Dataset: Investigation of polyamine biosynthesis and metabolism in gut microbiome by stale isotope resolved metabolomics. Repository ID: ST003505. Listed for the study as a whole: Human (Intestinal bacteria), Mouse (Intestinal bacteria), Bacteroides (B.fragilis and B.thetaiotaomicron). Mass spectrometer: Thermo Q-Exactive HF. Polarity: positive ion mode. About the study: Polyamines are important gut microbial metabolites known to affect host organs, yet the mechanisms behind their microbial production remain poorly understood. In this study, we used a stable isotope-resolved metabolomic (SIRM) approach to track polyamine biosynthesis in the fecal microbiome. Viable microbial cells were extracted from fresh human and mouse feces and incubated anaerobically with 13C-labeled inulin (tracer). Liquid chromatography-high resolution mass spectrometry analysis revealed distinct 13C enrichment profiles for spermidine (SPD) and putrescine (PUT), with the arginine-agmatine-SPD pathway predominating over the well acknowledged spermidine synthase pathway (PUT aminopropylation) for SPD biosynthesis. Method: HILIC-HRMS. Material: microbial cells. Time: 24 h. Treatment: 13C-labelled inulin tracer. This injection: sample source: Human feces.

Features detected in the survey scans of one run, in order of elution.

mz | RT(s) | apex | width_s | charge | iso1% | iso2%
440.250 | 244 | 5.5e5 | 4 | - | - | -
263.170 | 244 | 5.5e5 | 1 | - | - | -
225.154 | 244 | 5.5e5 | 1 | - | - | -
368.229 | 244 | 5.5e5 | 1 | - | - | -
303.113 | 244 | 5.5e5 | 2 | - | - | -
226.157 | 244 | 5.3e5 | 1 | - | - | -
324.155 | 244 | 5.3e5 | 2 | - | - | -
278.117 | 244 | 5.1e5 | 2 | - | - | -
292.132 | 244 | 5.1e5 | 2 | - | - | -
409.208 | 244 | 4.9e5 | 5 | - | - | -
368.160 | 244 | 4.8e5 | 2 | - | - | -
427.255 | 244 | 4.8e5 | 2 | - | - | -
393.212 | 244 | 4.8e5 | 3 | - | - | -
397.244 | 244 | 4.7e5 | 2 | - | - | -
283.129 | 244 | 4.7e5 | 2 | - | - | -
376.187 | 244 | 4.7e5 | 2 | - | - | -
338.170 | 244 | 4.7e5 | 2 | - | - | -
470.297 | 244 | 4.7e5 | 2 | - | - | -
256.128 | 244 | 4.6e5 | 2 | - | - | -
210.162 | 244 | 4.5e5 | 1 | - | - | -
190.120 | 244 | 4.4e5 | 1 | - | - | -
515.318 | 244 | 4.3e5 | 3 | - | - | -
391.200 | 244 | 4.2e5 | 2 | - | - | -
449.239 | 244 | 4.0e5 | 2 | - | - | -
400.219 | 244 | 4.0e5 | 5 | - | - | -
416.250 | 244 | 4.0e5 | 2 | - | - | -
211.119 | 244 | 3.9e5 | 2 | - | - | -
245.149 | 244 | 3.8e5 | 1 | - | - | -
330.202 | 244 | 3.8e5 | 2 | - | - | -
240.133 | 244 | 3.8e5 | 2 | - | - | -
375.223 | 244 | 3.7e5 | 2 | - | - | -
442.266 | 244 | 3.6e5 | 2 | - | - | -
371.229 | 244 | 3.6e5 | 2 | - | - | -
275.171 | 244 | 3.5e5 | 2 | - | - | -
209.159 | 244 | 3.5e5 | 2 | - | - | -
176.128 | 244 | 3.4e5 | 5 | - | - | -
115.087 | 244 | 3.4e5 | 2 | - | - | -
70.065 | 244 | 3.3e5 | 2 | - | - | -
262.118 | 244 | 3.1e5 | 3 | - | - | -
187.144 | 244 | 3.1e5 | 2 | - | - | -
121.040 | 244 | 3.0e5 | 2 | - | - | -
137.107 | 244 | 3.0e5 | 2 | - | - | -
230.152 | 244 | 3.0e5 | 2 | - | - | -
227.139 | 244 | 2.9e5 | 2 | - | - | -
326.705 | 244 | 2.9e5 | 5 | - | - | -
489.270 | 244 | 2.9e5 | 3 | - | - | -
446.260 | 244 | 2.8e5 | 5 | - | - | -
144.138 | 244 | 2.8e5 | 3 | - | - | -
104.053 | 244 | 2.8e5 | 2 | - | - | -
129.102 | 244 | 2.8e5 | 2 | - | - | -
460.276 | 244 | 2.8e5 | 5 | - | - | -
155.081 | 244 | 2.7e5 | 3 | - | - | -
382.244 | 244 | 2.7e5 | 4 | - | - | -
257.103 | 244 | 2.6e5 | 2 | - | - | -
306.123 | 244 | 2.6e5 | 2 | - | - | -
316.175 | 244 | 2.6e5 | 2 | - | - | -
392.218 | 244 | 2.6e5 | 2 | - | - | -
185.038 | 244 | 2.5e5 | 3 | - | - | -
225.181 | 244 | 2.5e5 | 3 | - | - | -
168.059 | 244 | 2.5e5 | 1 | - | - | -
259.108 | 244 | 2.5e5 | 2 | - | - | -
336.137 | 244 | 2.4e5 | 2 | - | - | -
278.189 | 244 | 2.3e5 | 2 | - | - | -
188.128 | 244 | 2.3e5 | 2 | - | - | -
503.261 | 244 | 2.3e5 | 3 | - | - | -
322.143 | 244 | 2.3e5 | 2 | - | - | -
389.239 | 244 | 2.2e5 | 3 | - | - | -
395.192 | 244 | 2.2e5 | 6 | - | - | -
252.147 | 244 | 2.2e5 | 2 | - | - | -
458.297 | 244 | 2.1e5 | 2 | - | - | -
70.064 | 244 | 2.1e5 | 3 | - | - | -
80.050 | 245 | 2.7e6 | 12 | - | - | -
148.043 | 245 | 2.4e6 | 2 | - | - | -
228.134 | 245 | 2.2e6 | 5 | 1 | 15 | -
74.097 | 245 | 2.2e6 | 1 | - | - | -
212.103 | 245 | 2.1e6 | 5 | - | - | -
127.069 | 245 | 2.1e6 | 3 | - | - | -
530.297 | 245 | 2.0e6 | 4 | 1 | 31 | -
124.039 | 245 | 2.0e6 | 2 | - | - | -
674.350 | 245 | 1.8e6 | 5 | - | - | -
126.066 | 245 | 1.8e6 | 2 | - | - | -
272.160 | 245 | 1.7e6 | 5 | - | - | -
84.081 | 245 | 1.7e6 | 1 | - | - | -
242.150 | 245 | 1.4e6 | 5 | - | - | -
88.113 | 245 | 1.3e6 | 1 | - | - | -
79.022 | 245 | 1.3e6 | 2 | - | - | -
316.186 | 245 | 1.2e6 | 4 | 1 | 9 | -
320.181 | 245 | 1.1e6 | 5 | - | - | -
340.197 | 245 | 9.8e5 | 2 | - | - | -
90.092 | 245 | 9.8e5 | 1 | - | - | -
97.040 | 245 | 9.5e5 | 2 | - | - | -
315.043 | 245 | 9.3e5 | 3 | - | - | -
69.045 | 245 | 8.7e5 | 1 | - | - | -
113.071 | 245 | 8.7e5 | 2 | - | - | -
402.212 | 245 | 7.8e5 | 1 | - | - | -
139.050 | 245 | 7.1e5 | 2 | - | - | -
603.313 | 245 | 7.0e5 | 4 | - | - | -
261.123 | 245 | 6.9e5 | 4 | - | - | -
414.234 | 245 | 6.8e5 | 4 | 1 | 19 | -
162.058 | 245 | 6.5e5 | 2 | - | - | -
437.202 | 245 | 6.5e5 | 5 | - | - | -
214.050 | 245 | 6.5e5 | 3 | - | - | -
120.056 | 245 | 6.1e5 | 2 | - | - | -
143.081 | 245 | 6.1e5 | 2 | - | - | -
157.097 | 245 | 5.8e5 | 1 | - | - | -
305.120 | 245 | 5.5e5 | 2 | - | - | -
214.118 | 245 | 5.4e5 | 5 | - | - | -
233.971 | 245 | 5.4e5 | 2 | - | - | -
304.117 | 245 | 5.0e5 | 3 | - | - | -
195.076 | 245 | 4.9e5 | 2 | - | - | -
149.082 | 245 | 4.4e5 | 2 | - | - | -
211.108 | 245 | 4.2e5 | 5 | - | - | -
689.434 | 245 | 4.2e5 | 2 | - | - | -
104.071 | 245 | 4.2e5 | 2 | - | - | -
313.285 | 245 | 4.0e5 | 3 | - | - | -
127.087 | 245 | 4.0e5 | 1 | - | - | -
225.123 | 245 | 4.0e5 | 2 | - | - | -
329.182 | 245 | 3.9e5 | 8 | - | - | -
303.145 | 245 | 3.8e5 | 5 | - | - | -
456.281 | 245 | 3.8e5 | 2 | - | - | -
377.183 | 245 | 3.7e5 | 4 | - | - | -
204.123 | 245 | 3.5e5 | 3 | - | - | -
185.092 | 245 | 3.5e5 | 5 | - | - | -
430.266 | 245 | 3.4e5 | 2 | - | - | -
488.251 | 245 | 3.3e5 | 2 | - | - | -
111.092 | 245 | 3.1e5 | 2 | - | - | -
226.118 | 245 | 2.9e5 | 2 | - | - | -
243.087 | 245 | 2.7e5 | 5 | - | - | -
176.074 | 245 | 2.5e5 | 3 | - | - | -
197.128 | 245 | 2.4e5 | 6 | - | - | -
153.066 | 245 | 2.0e5 | 3 | - | - | -
508.251 | 245 | 1.3e6 | 5 | 1 | 29 | -
151.983 | 245 | 8.2e5 | 4 | - | - | -
361.208 | 245 | 7.1e5 | 5 | - | - | -
348.196 | 245 | 3.9e5 | 8 | - | - | -
245.095 | 245 | 3.0e5 | 3 | - | - | -
403.255 | 245 | 2.3e5 | 4 | - | - | -
231.959 | 245 | 7.2e5 | 4 | - | - | -
166.092 | 245 | 5.1e5 | 2 | - | - | -
166.078 | 245 | 4.3e5 | 2 | - | - | -
158.165 | 245 | 3.1e5 | 9 | - | - | -
160.172 | 245 | 2.1e5 | 6 | - | - | -
417.213 | 246 | 2.9e5 | 5 | - | - | -
167.083 | 246 | 2.8e5 | 6 | - | - | -
407.265 | 246 | 7.2e5 | 4 | - | - | -
169.018 | 246 | 3.1e5 | 4 | - | - | -
388.218 | 246 | 2.2e5 | 7 | - | - | -
337.679 | 246 | 2.0e5 | 4 | - | - | -
751.365 | 247 | 7.1e5 | 4 | - | - | -
356.192 | 247 | 6.1e5 | 5 | - | - | -
398.223 | 247 | 3.9e5 | 4 | - | - | -
759.410 | 247 | 3.6e5 | 3 | - | - | -
182.081 | 247 | 1.0e6 | 6 | - | - | -
150.988 | 247 | 7.3e5 | 6 | - | - | -
131.049 | 247 | 5.9e5 | 6 | - | - | -
588.301 | 247 | 2.5e5 | 6 | - | - | -
316.129 | 247 | 2.5e5 | 2 | - | - | -
668.360 | 247 | 2.2e5 | 3 | - | - | -
347.192 | 248 | 2.3e6 | 8 | - | - | -
397.219 | 248 | 2.1e6 | 5 | - | - | -
373.281 | 248 | 1.6e6 | 5 | 1 | 23 | -
401.287 | 248 | 1.3e6 | 7 | 1 | 20 | 13
444.245 | 248 | 1.1e6 | 5 | - | - | -
491.250 | 248 | 1.1e6 | 4 | 1 | 28 | -
730.358 | 248 | 1.0e6 | 5 | 1 | 40 | 15
276.155 | 248 | 9.2e5 | 8 | 1 | 14 | -
475.222 | 248 | 8.0e5 | 3 | 1 | 22 | -
758.407 | 248 | 7.7e5 | 5 | - | - | -
306.166 | 248 | 6.8e5 | 9 | - | - | -
679.352 | 248 | 6.8e5 | 6 | 1 | 40 | -
227.102 | 248 | 6.6e5 | 5 | - | - | -
675.353 | 248 | 6.3e5 | 5 | - | - | -
576.302 | 248 | 6.1e5 | 7 | 2 | 58 | -
748.369 | 248 | 5.9e5 | 13 | 1 | 38 | -
555.245 | 248 | 5.2e5 | 6 | 1 | 36 | -
149.060 | 248 | 5.1e5 | 7 | - | - | -
326.182 | 248 | 4.8e5 | 5 | - | - | -
220.118 | 248 | 4.7e5 | 4 | - | - | -
659.339 | 248 | 4.7e5 | 3 | - | - | -
497.272 | 248 | 4.1e5 | 4 | - | - | -
598.835 | 248 | 3.6e5 | 6 | 2 | 68 | -
374.228 | 248 | 3.4e5 | 3 | - | - | -
641.821 | 248 | 3.2e5 | 6 | 2 | 85 | -
752.368 | 248 | 3.2e5 | 4 | - | - | -
170.010 | 248 | 2.9e5 | 4 | - | - | -
449.206 | 248 | 2.8e5 | 4 | - | - | -
512.386 | 248 | 2.8e5 | 5 | - | - | -
545.292 | 248 | 2.5e5 | 4 | - | - | -
427.230 | 248 | 2.4e5 | 4 | - | - | -
472.324 | 248 | 2.4e5 | 4 | - | - | -
514.287 | 248 | 2.4e5 | 5 | - | - | -
585.323 | 248 | 2.3e5 | 3 | - | - | -
813.434 | 248 | 2.2e5 | 2 | - | - | -
684.392 | 248 | 2.1e5 | 3 | - | - | -
511.234 | 248 | 2.0e5 | 4 | - | - | -
568.837 | 248 | 4.6e5 | 10 | - | - | -
214.110 | 248 | 2.5e5 | 5 | - | - | -
134.032 | 248 | 2.2e5 | 4 | - | - | -
178.053 | 249 | 2.0e5 | 7 | - | - | -
152.074 | 250 | 8.6e5 | 6 | - | - | -
150.067 | 250 | 7.2e5 | 4 | - | - | -
221.091 | 250 | 6.8e5 | 5 | - | - | -
237.091 | 250 | 5.7e5 | 10 | - | - | -
229.997 | 250 | 5.3e5 | 7 | - | - | -
276.126 | 250 | 4.4e5 | 5 | - | - | -
209.067 | 250 | 4.2e5 | 7 | - | - | -
366.166 | 250 | 4.1e5 | 8 | 1 | 21 | -
191.048 | 250 | 3.9e5 | 6 | - | - | -
569.339 | 250 | 3.6e5 | 6 | - | - | -
166.080 | 250 | 3.6e5 | 3 | - | - | -
407.192 | 250 | 3.0e5 | 9 | - | - | -
134.022 | 250 | 2.8e5 | 4 | - | - | -
134.032 | 250 | 2.4e5 | 2 | - | - | -
377.145 | 250 | 2.2e5 | 7 | - | - | -
150.058 | 250 | 8.1e5 | 7 | - | - | -
161.968 | 250 | 2.5e5 | 7 | - | - | -
375.190 | 252 | 2.5e5 | 13 | - | - | -
162.076 | 253 | 7.6e5 | 7 | 1 | 7 | -
196.010 | 253 | 2.5e5 | 9 | - | - | -
303.166 | 254 | 2.3e6 | 8 | 1 | 11 | -
201.087 | 254 | 2.0e6 | 7 | 1 | 7 | -
208.064 | 254 | 2.0e6 | 8 | - | - | -
130.050 | 254 | 1.8e6 | 12 | - | - | -
152.074 | 254 | 1.1e6 | 11 | - | - | -
150.067 | 254 | 9.8e5 | 4 | - | - | -
144.065 | 254 | 9.5e5 | 8 | 1 | 10 | -
150.058 | 254 | 8.7e5 | 5 | - | - | -
168.032 | 254 | 8.6e5 | 10 | - | - | -
374.688 | 254 | 7.9e5 | 8 | - | - | -
128.070 | 254 | 7.8e5 | 9 | - | - | -
283.129 | 254 | 7.6e5 | 22 | 1 | 14 | -
374.203 | 254 | 7.6e5 | 9 | 1 | 20 | 11
146.072 | 254 | 7.0e5 | 7 | - | - | -
333.176 | 254 | 6.5e5 | 14 | - | - | -
141.066 | 254 | 5.6e5 | 9 | - | - | -
214.064 | 254 | 5.1e5 | 7 | - | - | -
312.166 | 254 | 5.1e5 | 10 | 1 | 16 | -
264.101 | 254 | 4.9e5 | 9 | - | - | -
360.212 | 254 | 4.9e5 | 10 | 1 | 16 | -
333.155 | 254 | 4.2e5 | 5 | - | - | -
318.166 | 254 | 4.0e5 | 10 | - | - | -
166.053 | 254 | 3.8e5 | 8 | - | - | -
207.080 | 254 | 3.8e5 | 7 | - | - | -
435.271 | 254 | 3.2e5 | 14 | 1 | 26 | -
208.128 | 254 | 3.0e5 | 8 | - | - | -
301.129 | 254 | 3.0e5 | 8 | 1 | 27 | -
492.743 | 254 | 2.8e5 | 10 | 2 | 56 | -
159.076 | 254 | 2.3e5 | 8 | - | - | -
133.032 | 254 | 2.2e5 | 8 | - | - | -
133.061 | 254 | 2.1e5 | 8 | - | - | -
212.142 | 254 | 2.0e5 | 6 | - | - | -
604.297 | 254 | 9.2e5 | 11 | 1 | 29 | -
561.287 | 254 | 2.1e5 | 12 | - | - | -
642.345 | 256 | 2.1e5 | 10 | - | - | -
80.050 | 257 | 2.3e6 | 5 | - | - | -
150.067 | 257 | 7.1e5 | 2 | - | - | -
271.114 | 257 | 1.2e6 | 9 | - | - | -
254.132 | 257 | 6.0e5 | 19 | - | - | -
560.292 | 257 | 3.5e5 | 10 | - | - | -
360.187 | 259 | 2.6e5 | 17 | - | - | -
276.131 | 260 | 2.4e6 | 9 | - | - | -
262.140 | 260 | 1.5e6 | 15 | 1 | 11 | -
116.071 | 260 | 1.4e6 | 8 | - | - | -
150.067 | 260 | 9.4e5 | 3 | - | - | -
231.097 | 260 | 6.3e5 | 14 | 1 | 10 | 8
129.102 | 260 | 6.1e5 | 10 | - | - | -
157.097 | 260 | 3.8e5 | 10 | - | - | -
114.055 | 260 | 3.6e5 | 11 | - | - | -
99.056 | 260 | 3.5e5 | 6 | - | - | -
405.198 | 260 | 3.3e5 | 16 | 1 | 26 | -
166.109 | 260 | 2.5e5 | 18 | - | - | -
232.129 | 260 | 2.5e6 | 10 | 1 | 10 | -
272.117 | 260 | 1.9e6 | 9 | - | - | -
277.134 | 260 | 1.5e6 | 9 | 1 | 16 | -
200.103 | 260 | 1.4e6 | 7 | - | - | -
183.077 | 260 | 9.6e5 | 7 | 1 | 7 | -
164.102 | 260 | 8.4e5 | 18 | - | - | -
269.101 | 260 | 3.8e5 | 8 | - | - | -
239.102 | 260 | 3.7e5 | 13 | 1 | 16 | -
168.077 | 260 | 3.6e5 | 14 | - | - | -
258.108 | 260 | 3.1e5 | 11 | - | - | -
146.081 | 260 | 2.4e5 | 13 | - | - | -
207.087 | 260 | 2.2e5 | 8 | - | - | -
262.118 | 260 | 2.2e5 | 9 | - | - | -
174.076 | 260 | 2.1e5 | 7 | - | - | -
150.067 | 261 | 7.5e5 | 3 | - | - | -
129.066 | 261 | 4.6e5 | 6 | - | - | -
314.091 | 262 | 4.0e5 | 10 | - | - | -
474.256 | 262 | 3.3e5 | 15 | - | - | -
365.148 | 262 | 2.6e5 | 16 | - | - | -
392.181 | 262 | 2.1e5 | 18 | - | - | -
130.050 | 264 | 1.3e6 | 5 | - | - | -
150.067 | 264 | 5.9e5 | 2 | - | - | -
166.079 | 264 | 2.0e5 | 5 | - | - | -
116.071 | 267 | 2.1e6 | 10 | - | - | -
74.097 | 267 | 1.8e6 | 20 | - | - | -
164.037 | 267 | 1.7e6 | 14 | 1 | 7 | 5
72.081 | 267 | 1.5e6 | 5 | - | - | -
133.086 | 267 | 1.5e6 | 3 | 1 | 6 | -
138.068 | 267 | 1.5e6 | 2 | - | - | -
146.117 | 267 | 1.2e6 | 19 | - | - | -
152.074 | 267 | 9.7e5 | 4 | - | - | -
165.105 | 267 | 6.6e5 | 21 | - | - | -
292.129 | 267 | 6.1e5 | 15 | - | - | -
111.056 | 267 | 4.7e5 | 15 | - | - | -
149.060 | 267 | 3.9e5 | 4 | - | - | -
161.136 | 267 | 3.9e5 | 36 | - | - | -
163.133 | 267 | 3.1e5 | 17 | - | - | -
113.108 | 267 | 2.7e5 | 12 | - | - | -
257.041 | 267 | 2.5e5 | 12 | - | - | -
175.086 | 267 | 2.0e5 | 7 | - | - | -
131.049 | 267 | 3.3e5 | 5 | - | - | -
139.072 | 269 | 1.6e6 | 2 | - | - | -
319.140 | 269 | 3.8e5 | 14 | - | - | -
217.118 | 269 | 2.0e6 | 23 | 1 | 10 | -
162.022 | 269 | 8.2e5 | 16 | - | - | -
137.059 | 269 | 7.2e5 | 9 | 1 | 14 | -
131.049 | 269 | 7.1e5 | 4 | 1 | 11 | -
141.078 | 269 | 2.2e5 | 9 | - | - | -
331.038 | 269 | 2.2e5 | 8 | - | - | -
310.139 | 270 | 1.4e6 | 15 | 1 | 17 | -
140.075 | 270 | 9.6e5 | 9 | - | - | -
149.060 | 270 | 6.7e5 | 4 | - | - | -
186.087 | 270 | 3.7e5 | 22 | - | - | -
73.065 | 272 | 2.3e6 | 7 | - | - | -
139.072 | 272 | 1.8e6 | 7 | - | - | -
86.097 | 272 | 1.8e6 | 2 | - | - | -
72.081 | 272 | 1.3e6 | 3 | - | - | -
101.060 | 272 | 8.1e5 | 1 | - | - | -
60.045 | 272 | 6.8e5 | 10 | - | - | -
99.081 | 272 | 3.0e5 | 2 | - | - | -
136.067 | 272 | 3.0e5 | 8 | - | - | -
87.045 | 272 | 2.2e5 | 5 | - | - | -
80.050 | 273 | 1.3e6 | 1 | - | - | -
199.090 | 273 | 2.6e5 | 10 | - | - | -
126.066 | 274 | 3.0e5 | 11 | - | - | -
136.056 | 274 | 2.8e5 | 8 | - | - | -
237.091 | 274 | 2.1e5 | 11 | - | - | -
138.068 | 275 | 2.6e6 | 6 | - | - | -
131.049 | 275 | 7.9e5 | 4 | - | - | -
198.087 | 276 | 1.3e6 | 14 | - | - | -
166.092 | 276 | 7.9e5 | 14 | - | - | -
371.101 | 276 | 5.8e5 | 5 | - | - | -
116.071 | 276 | 2.6e6 | 9 | - | - | -
73.065 | 276 | 1.7e6 | 7 | - | - | -
72.081 | 276 | 1.3e6 | 5 | - | - | -
149.060 | 276 | 8.1e5 | 4 | - | - | -
152.074 | 276 | 8.1e5 | 2 | - | - | -
212.074 | 276 | 3.4e5 | 10 | - | - | -
166.031 | 277 | 2.7e5 | 14 | - | - | -
137.046 | 277 | 2.3e5 | 8 | - | - | -
74.061 | 277 | 2.4e6 | 1 | - | - | -
369.165 | 277 | 5.4e5 | 13 | 1 | 18 | -
114.066 | 277 | 4.5e5 | 4 | - | - | -
298.114 | 277 | 3.8e5 | 10 | - | - | -
103.055 | 277 | 3.6e5 | 7 | - | - | -
70.066 | 277 | 2.0e5 | 12 | - | - | -
80.050 | 278 | 1.2e6 | 3 | - | - | -
131.049 | 279 | 1.1e6 | 4 | - | - | -
166.072 | 279 | 5.6e5 | 2 | - | - | -
166.142 | 279 | 3.6e5 | 19 | - | - | -
74.061 | 280 | 2.7e6 | 3 | - | - | -
152.074 | 280 | 8.5e5 | 3 | - | - | -
120.077 | 280 | 2.8e5 | 5 | - | - | -
152.057 | 280 | 2.6e5 | 5 | - | - | -
72.081 | 280 | 7.8e5 | 4 | - | - | -
86.097 | 282 | 2.5e6 | 5 | - | - | -
80.050 | 282 | 2.5e6 | 7 | - | - | -
217.994 | 282 | 1.9e6 | 14 | 1 | 9 | -
146.117 | 282 | 1.1e6 | 24 | - | - | -
131.049 | 282 | 1.0e6 | 7 | - | - | -
152.074 | 282 | 9.9e5 | 5 | - | - | -
194.067 | 282 | 9.5e5 | 9 | 1 | 11 | 22
167.083 | 282 | 6.1e5 | 17 | - | - | -
150.112 | 282 | 5.8e5 | 11 | - | - | -
194.113 | 282 | 3.1e5 | 8 | - | - | -
100.040 | 282 | 3.0e5 | 6 | - | - | -
87.045 | 282 | 2.6e5 | 1 | - | - | -
152.057 | 282 | 2.4e5 | 3 | - | - | -
132.056 | 282 | 2.3e5 | 10 | - | - | -
200.094 | 282 | 1.9e6 | 18 | - | - | -
212.078 | 282 | 4.7e5 | 11 | - | - | -
103.055 | 282 | 4.4e5 | 6 | - | - | -
188.111 | 282 | 4.2e5 | 19 | - | - | -
345.176 | 282 | 4.2e5 | 11 | - | - | -
199.093 | 282 | 3.9e5 | 8 | - | - | -
346.197 | 282 | 3.6e5 | 18 | - | - | -
173.092 | 282 | 3.0e5 | 19 | - | - | -
555.313 | 282 | 2.7e5 | 6 | 2 | 66 | -
454.235 | 282 | 2.5e5 | 6 | 2 | 60 | -
397.172 | 282 | 2.2e5 | 1 | - | - | -
620.292 | 283 | 2.5e5 | 6 | 1 | 44 | -
86.097 | 285 | 2.6e6 | 3 | - | - | -
210.133 | 286 | 6.9e5 | 11 | 1 | 5 | -
120.086 | 286 | 2.0e5 | 9 | - | - | -
256.139 | 286 | 1.1e6 | 10 | - | - | -
193.109 | 286 | 4.8e5 | 9 | - | - | -
84.045 | 286 | 4.8e5 | 11 | - | - | -
332.181 | 286 | 3.8e5 | 3 | - | - | -
219.043 | 286 | 2.5e5 | 9 | - | - | -
